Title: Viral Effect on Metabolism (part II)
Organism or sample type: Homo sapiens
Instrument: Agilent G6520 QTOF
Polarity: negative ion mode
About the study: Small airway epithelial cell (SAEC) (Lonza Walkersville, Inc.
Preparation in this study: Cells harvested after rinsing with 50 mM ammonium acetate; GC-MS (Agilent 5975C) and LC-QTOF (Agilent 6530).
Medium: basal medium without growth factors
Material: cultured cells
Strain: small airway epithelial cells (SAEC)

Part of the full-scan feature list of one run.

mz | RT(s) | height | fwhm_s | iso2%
263.098 | 390 | 1.1e3 | 10 | -
255.027 | 391 | 2.3e3 | 80 | -
388.131 | 391 | 1.1e3 | 28 | -
325.183 | 394 | 1.3e3 | 103 | -
248.049 | 395 | 1.9e3 | 34 | -
115.040 | 395 | 1.0e3 | 57 | -
136.937 | 397 | 2.1e3 | 122 | -
694.955 | 397 | 1.6e3 | 148 | -
539.137 | 397 | 1.2e3 | 58 | -
158.081 | 397 | 1.1e3 | 15 | -
388.814 | 397 | 1.1e3 | 116 | -
504.165 | 398 | 1.9e3 | 49 | -
188.939 | 399 | 1.8e3 | 59 | -
183.007 | 399 | 1.3e3 | 52 | -
263.043 | 400 | 1.8e3 | 21 | -
525.142 | 400 | 1.6e3 | 44 | -
237.091 | 400 | 1.1e3 | 24 | -
271.017 | 400 | 1.1e3 | 13 | -
379.082 | 400 | 1.0e3 | 24 | -
228.160 | 401 | 1.3e3 | 52 | -
98.952 | 402 | 1.5e3 | 98 | -
234.048 | 403 | 1.4e3 | 37 | -
347.010 | 403 | 1.1e3 | 47 | -
305.031 | 404 | 1.0e3 | 9 | -
280.987 | 405 | 2.4e3 | 10 | -
291.101 | 405 | 1.2e3 | 24 | -
337.233 | 406 | 1.7e3 | 10 | -
289.074 | 406 | 1.3e3 | 10 | -
129.088 | 408 | 1.5e3 | 14 | -
117.057 | 409 | 2.0e3 | 90 | -
210.918 | 410 | 1.1e3 | 31 | -
165.022 | 410 | 1.1e3 | 42 | -
607.380 | 411 | 1.1e3 | 79 | -
258.921 | 411 | 1.0e3 | 51 | -
156.953 | 412 | 1.0e3 | 21 | -
263.100 | 412 | 1.0e3 | 4 | -
480.969 | 413 | 1.3e3 | 92 | -
285.045 | 414 | 3.3e3 | 141 | -
344.983 | 417 | 1.3e3 | 64 | -
307.013 | 418 | 1.6e3 | 8 | -
